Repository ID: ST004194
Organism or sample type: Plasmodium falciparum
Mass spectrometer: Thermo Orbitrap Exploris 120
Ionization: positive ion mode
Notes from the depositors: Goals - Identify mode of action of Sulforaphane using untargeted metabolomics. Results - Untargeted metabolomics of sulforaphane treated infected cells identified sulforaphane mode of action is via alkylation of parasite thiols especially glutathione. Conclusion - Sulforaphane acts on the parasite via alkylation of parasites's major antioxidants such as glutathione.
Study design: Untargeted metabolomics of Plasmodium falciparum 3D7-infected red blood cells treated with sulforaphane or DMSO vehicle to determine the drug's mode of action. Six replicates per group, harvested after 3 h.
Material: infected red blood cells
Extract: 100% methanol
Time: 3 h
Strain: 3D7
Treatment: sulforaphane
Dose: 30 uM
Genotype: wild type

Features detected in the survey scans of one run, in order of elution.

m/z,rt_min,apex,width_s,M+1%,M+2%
340.774,11.66,2.3e5,18,-,-
519.187,11.67,5.2e5,8,-,-
389.255,11.67,3.9e5,78,-,-
257.153,11.67,3.9e5,17,-,-
248.160,11.67,3.7e5,13,-,-
333.151,11.67,3.4e5,22,-,-
213.123,11.67,2.7e5,45,-,-
193.134,11.67,2.2e5,48,-,-
462.349,11.69,8.7e5,55,12,-
684.682,11.69,3.4e5,5,-,-
718.539,11.69,2.6e5,47,-,-
74.096,11.71,1.9e6,22,-,-
155.043,11.71,1.0e6,11,-,-
390.198,11.71,3.5e5,13,-,-
428.276,11.71,3.0e5,31,-,-
760.646,11.71,2.9e5,45,-,-
418.291,11.72,1.0e6,36,-,-
414.164,11.72,5.7e5,11,-,-
315.159,11.72,3.7e5,11,-,-
762.598,11.72,3.6e5,29,-,-
227.168,11.72,3.5e5,16,-,-
359.156,11.72,2.7e5,10,-,-
375.239,11.72,2.6e5,46,-,-
203.114,11.72,2.5e5,15,-,-
616.177,11.74,1.6e6,27,41,11
177.025,11.74,5.1e5,13,-,-
216.063,11.74,4.5e5,13,-,-
232.095,11.74,4.5e5,14,-,-
341.193,11.74,4.4e5,19,-,-
453.370,11.74,3.6e5,29,-,-
340.278,11.74,3.1e5,10,-,-
412.797,11.74,2.9e5,53,-,-
330.073,11.74,2.7e5,25,-,-
178.059,11.74,2.6e5,27,-,-
112.087,11.75,7.0e5,45,-,-
340.273,11.75,6.2e5,29,-,-
227.183,11.75,3.7e5,59,-,-
253.080,11.75,3.0e5,12,-,-
100.076,11.75,2.7e5,82,-,-
145.097,11.77,4.3e5,60,-,-
331.111,11.77,4.2e5,8,-,-
326.049,11.77,3.4e5,17,-,-
243.170,11.77,2.6e5,53,-,-
760.869,11.77,2.5e5,12,-,-
724.570,11.78,1.9e6,29,49,-
213.048,11.78,4.2e5,10,-,-
229.182,11.78,3.6e5,65,-,-
307.212,11.78,3.3e5,34,-,-
446.323,11.78,2.7e5,26,-,-
309.129,11.78,2.5e5,15,-,-
684.782,11.78,2.3e5,8,-,-
292.249,11.78,2.2e5,51,-,-
432.307,11.80,9.3e5,48,-,-
453.364,11.80,8.9e5,72,-,-
235.092,11.80,8.1e5,12,-,-
453.360,11.80,7.6e5,9,-,-
272.233,11.80,6.7e5,31,-,-
215.175,11.80,4.0e5,54,-,-
77.944,11.80,3.9e5,13,-,-
684.583,11.80,3.9e5,12,-,-
475.873,11.80,3.7e5,23,-,-
231.104,11.80,3.5e5,10,-,-
331.254,11.80,3.0e5,16,-,-
358.122,11.80,2.4e5,12,-,-
89.071,11.81,1.6e6,29,-,-
100.112,11.81,5.4e5,24,-,-
462.851,11.81,4.2e5,32,-,-
393.311,11.81,3.7e5,53,-,-
102.128,11.81,3.1e5,85,-,-
191.066,11.83,7.7e5,12,-,-
265.886,11.83,5.9e5,50,-,-
429.113,11.83,3.6e5,8,-,-
347.167,11.83,3.2e5,11,-,-
263.074,11.83,2.6e5,16,-,-
419.295,11.83,2.2e5,37,-,-
340.249,11.84,5.9e5,28,-,-
245.186,11.86,4.4e5,40,-,-
227.169,11.86,4.0e5,14,-,-
855.352,11.86,3.6e5,12,-,-
340.282,11.86,3.4e5,10,-,-
213.095,11.86,3.0e5,8,-,-
453.377,11.86,2.9e5,29,-,-
451.094,11.86,2.6e5,10,-,-
679.463,11.86,2.5e5,40,-,-
353.114,11.86,2.2e5,10,-,-
453.327,11.87,8.2e5,61,-,-
164.008,11.87,6.7e5,13,-,-
283.045,11.87,5.3e5,9,-,-
400.244,11.87,4.0e5,26,-,-
453.317,11.87,3.8e5,45,-,-
348.773,11.87,2.7e5,30,-,-
142.026,11.89,2.3e6,13,-,-
340.246,11.89,7.8e5,48,38,-
305.027,11.89,5.8e5,11,-,-
327.009,11.89,4.5e5,12,-,-
383.218,11.89,3.9e5,20,-,-
760.535,11.89,2.8e5,6,-,-
349.265,11.90,1.4e6,54,-,-
497.337,11.90,3.7e5,59,-,-
346.041,11.90,3.5e5,15,-,-
684.683,11.90,3.1e5,12,-,-
72.044,11.92,6.1e5,51,-,-
410.769,11.92,2.3e5,11,66,-
74.096,11.93,2.0e6,31,-,-
324.059,11.93,9.9e5,13,-,-
340.273,11.93,6.7e5,23,-,-
679.550,11.93,3.8e5,11,-,-
213.178,11.93,2.7e5,52,-,-
227.677,11.95,9.6e5,52,-,-
185.990,11.95,7.1e5,13,-,-
285.743,11.95,4.5e5,31,-,-
454.848,11.95,3.2e5,46,-,-
611.235,11.95,2.2e5,9,-,-
198.085,11.96,1.2e6,8,-,-
76.039,11.96,5.6e5,14,-,-
207.972,11.96,4.8e5,10,-,-
341.054,11.96,3.8e5,11,-,-
656.253,11.96,2.8e5,15,-,-
247.965,11.96,2.3e5,7,-,-
445.165,11.98,1.9e6,17,16,10
319.072,11.98,1.5e6,12,-,-
333.169,11.98,5.7e5,12,-,-
782.568,11.98,3.6e5,20,49,-
89.107,11.98,3.4e5,19,-,-
340.775,11.98,2.8e5,18,-,-
475.827,11.98,2.4e5,11,-,-
250.051,11.99,8.5e5,20,-,-
128.953,11.99,5.1e5,7,-,-
732.251,11.99,4.2e5,12,-,-
472.376,11.99,2.6e5,40,-,-
415.619,11.99,2.5e5,5,-,-
610.233,12.01,8.7e5,10,-,-
597.161,12.01,8.6e5,7,-,-
352.701,12.01,3.7e5,12,-,-
332.057,12.01,2.6e5,10,-,-
216.159,12.01,2.3e5,51,-,-
398.325,12.03,1.6e6,68,-,-
341.764,12.03,1.5e6,57,-,-
349.767,12.03,5.8e5,51,-,-
250.093,12.03,5.4e5,11,-,-
389.132,12.03,5.3e5,14,-,-
686.230,12.03,2.7e5,6,-,-
472.357,12.03,2.4e5,68,-,-
158.165,12.03,2.4e5,36,-,-
305.949,12.03,2.3e5,4,-,-
122.081,12.04,1.9e6,16,-,-
285.241,12.04,1.3e6,54,-,-
285.145,12.04,6.3e5,5,-,-
453.370,12.04,4.2e5,30,-,-
298.097,12.04,3.6e5,24,-,-
340.277,12.04,3.6e5,20,-,-
312.072,12.04,3.1e5,6,-,-
186.912,12.04,2.6e5,4,-,-
433.310,12.04,2.6e5,39,-,-
476.374,12.04,2.5e5,30,-,-
167.089,12.04,2.4e5,11,-,-
271.144,12.04,2.3e5,20,-,-
713.339,12.04,2.2e5,10,-,-
502.251,12.06,1.6e6,10,24,-
117.139,12.06,9.5e5,24,-,-
227.168,12.06,3.8e5,50,-,-
276.196,12.07,1.2e6,63,-,-
159.076,12.07,8.4e5,14,-,-
398.827,12.07,8.2e5,55,-,-
209.165,12.07,5.9e5,79,-,-
372.249,12.07,4.6e5,57,-,-
318.202,12.07,3.7e5,12,-,-
212.090,12.07,3.4e5,10,-,-
213.095,12.07,3.4e5,16,-,-
227.169,12.07,3.3e5,7,-,-
118.061,12.07,2.6e5,12,-,-
87.092,12.07,2.5e5,69,-,-
290.097,12.09,3.4e5,25,-,-
88.039,12.09,2.3e5,13,-,-
684.582,12.10,2.9e5,6,-,-
380.858,12.10,2.6e5,11,-,-
760.312,12.12,3.2e5,13,-,-
760.535,12.12,3.0e5,7,-,-
469.050,12.12,2.4e5,10,-,-
228.173,12.13,3.5e5,53,-,-
340.748,12.13,3.1e5,32,-,-
91.095,12.13,2.7e5,68,-,-
447.068,12.15,1.8e6,12,15,-
270.083,12.15,7.2e5,15,-,-
340.236,12.15,3.1e5,4,-,-
277.199,12.15,2.7e5,58,-,-
338.902,12.16,3.1e5,9,-,-
227.169,12.16,2.4e5,6,-,-
654.815,12.16,2.4e5,8,-,-
508.003,12.18,8.1e5,13,-,-
240.925,12.18,5.9e5,13,-,-
556.838,12.18,3.6e5,10,-,-
283.019,12.18,3.0e5,11,-,-
144.982,12.19,1.8e6,54,-,-
146.980,12.21,9.2e5,65,-,-
360.884,12.21,8.1e5,13,-,-
458.861,12.21,6.8e5,13,-,-
698.779,12.21,3.4e5,10,-,-
676.797,12.21,3.3e5,11,-,-
774.774,12.21,2.4e5,8,-,-
480.843,12.22,1.1e6,12,-,-
578.820,12.22,4.9e5,12,-,-
600.802,12.24,9.0e5,10,-,-
262.140,12.24,3.7e5,13,-,-
796.756,12.24,3.0e5,7,-,-
818.737,12.24,2.7e5,6,-,-
382.866,12.25,1.9e6,12,-,-
742.743,12.25,4.1e5,7,-,-
502.825,12.27,8.1e5,8,-,-
622.784,12.27,6.5e5,7,-,-
720.761,12.27,4.3e5,5,-,-
372.545,12.27,3.6e5,11,-,-
840.719,12.27,2.6e5,5,-,-
395.215,12.28,2.0e6,17,18,-
142.948,12.28,1.9e6,17,-,-
404.848,12.28,6.6e5,7,-,-
644.766,12.28,3.4e5,6,-,-
136.062,12.28,2.7e5,25,-,-
764.725,12.28,2.6e5,5,-,-
546.789,12.28,2.3e5,7,-,-
284.889,12.30,1.0e6,8,-,-
464.836,12.30,7.0e5,39,-,-
621.384,12.30,5.2e5,15,34,-
524.807,12.30,4.9e5,5,-,-
426.830,12.30,4.6e5,7,-,-
744.083,12.31,1.2e6,13,27,-
89.071,12.31,1.1e6,23,-,-
306.871,12.31,8.2e5,7,-,-
448.812,12.31,3.8e5,6,-,-
227.169,12.31,3.0e5,12,-,-
206.055,12.31,2.7e5,22,-,-
855.476,12.31,2.6e5,14,-,-
180.105,12.31,2.4e5,37,-,-
328.853,12.33,4.5e5,7,-,-
760.536,12.33,3.5e5,6,-,-
186.912,12.35,1.4e6,17,-,-
698.255,12.35,4.0e5,99,-,-
352.755,12.35,3.6e5,27,-,-
412.835,12.35,2.8e5,7,-,-
164.930,12.36,1.2e6,16,-,-
518.800,12.36,2.2e5,5,-,-
464.334,12.38,1.4e6,40,-,-
77.944,12.38,1.3e6,27,-,-
226.904,12.38,1.3e6,18,-,-
266.897,12.38,1.0e6,14,-,-
475.827,12.38,8.5e5,21,-,-
130.159,12.38,5.8e5,52,-,-
635.399,12.38,4.1e5,91,-,-
360.256,12.38,3.8e5,36,-,-
460.841,12.38,3.5e5,13,-,-
204.922,12.38,3.2e5,14,-,-
679.550,12.38,2.3e5,8,-,-
78.056,12.39,4.9e5,90,-,-
332.869,12.39,4.7e5,14,-,-
340.273,12.39,4.5e5,13,-,-
405.010,12.39,2.5e5,16,-,-
118.086,12.41,2.3e6,37,-,-
584.089,12.41,4.1e5,10,-,-
482.823,12.41,3.2e5,12,-,-
74.096,12.42,1.9e6,12,-,-
465.338,12.42,2.7e5,19,-,-
611.026,12.42,2.3e5,12,-,-
704.503,12.44,4.7e5,77,-,-
589.044,12.44,4.1e5,13,-,-
690.806,12.44,2.5e5,8,-,-
74.096,12.50,1.8e6,18,-,-
279.686,12.53,1.5e6,25,9,-
219.134,12.53,2.6e5,11,-,-
280.188,12.59,3.9e5,27,-,-
374.156,12.62,7.3e5,13,18,-
128.950,12.62,2.4e5,4,-,-
283.019,12.67,2.4e5,12,-,-
305.001,12.68,2.3e5,12,-,-
475.308,12.70,3.2e5,42,-,-
613.160,12.74,3.2e5,14,-,-
477.332,12.76,1.9e6,78,-,-
895.785,12.76,2.7e5,47,-,-
979.768,12.79,2.6e5,34,-,-
842.803,12.79,2.5e5,45,-,-
74.096,12.80,1.5e6,6,-,-
296.918,12.80,1.2e6,36,-,-
250.161,12.80,8.8e5,64,-,-
676.812,12.80,8.6e5,36,-,-
906.777,12.80,6.0e5,44,-,-
276.915,12.80,3.1e5,36,-,-
937.777,12.80,2.7e5,36,-,-
486.865,12.82,1.8e6,32,7,-
526.883,12.82,1.5e6,33,-,-
426.215,12.82,1.5e6,49,46,-
235.921,12.82,5.6e5,38,-,-
782.776,12.82,3.6e5,34,-,-
1030.778,12.82,2.4e5,18,-,-
658.775,12.83,5.2e5,39,-,-
694.848,12.83,5.1e5,33,-,-
720.775,12.83,3.6e5,32,-,-
990.759,12.83,3.2e5,47,-,-
420.867,12.83,2.9e5,27,-,-
208.939,12.85,1.7e6,36,-,-
636.793,12.85,6.5e5,36,-,-
760.794,12.85,3.2e5,35,-,-
780.804,12.85,2.5e5,22,-,-
844.776,12.85,2.3e5,38,-,-
342.886,12.85,2.3e5,19,-,-
252.928,12.86,1.5e6,36,-,-
464.883,12.86,1.2e6,34,-,-
358.893,12.86,1.2e6,30,-,-
380.901,12.86,9.8e5,29,-,-
530.829,12.86,8.9e5,36,-,-
468.206,12.86,6.4e5,48,-,-
738.812,12.86,6.3e5,42,-,-
884.795,12.86,6.2e5,45,-,-
236.922,12.86,3.5e5,34,-,-
853.794,12.86,3.4e5,47,-,-
764.740,12.86,2.4e5,28,-,-
698.768,12.86,2.2e5,13,-,-
698.794,12.88,6.9e5,34,-,-
274.936,12.88,2.5e5,31,-,-
570.847,12.89,1.3e6,34,10,-
592.804,12.89,4.7e5,35,-,-
398.885,12.89,3.6e5,33,-,-
811.803,12.89,3.0e5,39,-,-
212.936,12.89,2.2e5,36,-,-
113.107,12.91,1.6e6,28,8,-
552.811,12.91,1.5e6,36,-,-
74.096,12.91,1.5e6,7,-,-
423.247,12.91,1.3e6,73,-,-
548.865,12.91,1.1e6,36,7,-
716.830,12.91,9.8e5,36,-,-
800.812,12.91,7.5e5,39,-,-
314.903,12.91,7.0e5,31,-,-
212.033,12.91,6.0e5,30,-,-
723.476,12.91,4.3e5,43,44,-
475.348,12.91,4.1e5,71,-,-
804.758,12.91,3.0e5,26,-,-
486.839,12.92,1.7e6,34,6,-
654.830,12.92,1.1e6,32,12,-
592.829,12.92,9.3e5,33,-,-
822.794,12.92,6.1e5,44,18,-
769.812,12.92,3.1e5,26,-,-
928.758,12.92,2.9e5,39,-,-
508.847,12.94,1.1e6,37,8,-
484.277,12.94,7.7e5,15,25,-
614.811,12.94,7.1e5,34,-,-
332.057,12.94,4.9e5,34,-,-
778.831,12.94,4.0e5,31,-,-
479.197,12.94,3.4e5,27,-,-
632.848,12.95,1.1e6,32,-,-
968.778,12.95,4.9e5,53,-,-
130.958,12.97,2.7e5,32,-,-
468.708,12.97,2.7e5,27,-,-
81.045,13.02,7.9e5,4,-,-
610.866,13.02,4.3e5,31,-,-
261.131,13.02,2.3e5,46,-,-
217.104,13.03,2.7e5,60,-,-
486.317,13.03,2.4e5,36,-,-
864.785,13.05,2.6e5,42,-,-
948.768,13.06,2.6e5,39,-,-
404.233,13.11,2.0e6,69,42,-
77.944,13.11,1.1e6,29,-,-
410.234,13.11,7.0e5,79,-,-
203.053,13.11,4.6e5,13,-,-
416.227,13.11,3.2e5,42,-,-
424.250,13.11,3.2e5,61,-,-
478.334,13.11,2.3e5,61,-,-
427.218,13.11,2.3e5,12,-,-
74.096,13.14,1.5e6,11,-,-
74.096,13.18,1.6e6,4,-,-
118.086,13.21,1.7e6,11,-,-
373.734,13.21,1.3e6,68,-,-
475.303,13.23,3.7e5,67,-,-
405.236,13.24,3.2e5,5,-,-
72.081,13.29,1.3e6,27,-,-
118.086,13.30,2.2e6,5,-,-
74.096,13.30,1.9e6,7,-,-
144.982,13.30,1.6e6,5,-,-
75.502,13.30,1.0e6,43,-,-
321.700,13.30,4.3e5,9,-,-
362.743,13.32,1.3e6,78,-,-
72.081,13.35,1.2e6,11,-,-
304.162,13.36,2.8e5,15,-,-
227.168,13.38,3.0e5,19,-,-
316.188,13.43,2.3e5,47,-,-
363.245,13.44,2.6e5,50,-,-
118.086,13.46,1.9e6,11,-,-
352.254,13.47,2.2e6,47,-,-
340.270,13.50,3.0e5,22,-,-
393.311,13.50,3.0e5,44,-,-
265.886,13.53,2.9e5,21,-,-
340.746,13.53,2.4e5,16,-,-
118.086,13.55,2.0e6,5,-,-
166.089,13.55,1.9e6,37,-,-
75.502,13.55,1.7e6,14,-,-
352.755,13.55,3.8e5,23,-,-
227.169,13.56,4.4e5,13,-,-
473.340,13.56,2.3e5,16,-,-
72.081,13.59,1.3e6,7,-,-
188.115,13.59,5.9e5,12,-,-
340.241,13.59,2.8e5,10,-,-
453.317,13.59,2.7e5,15,-,-
277.199,13.59,2.2e5,44,-,-
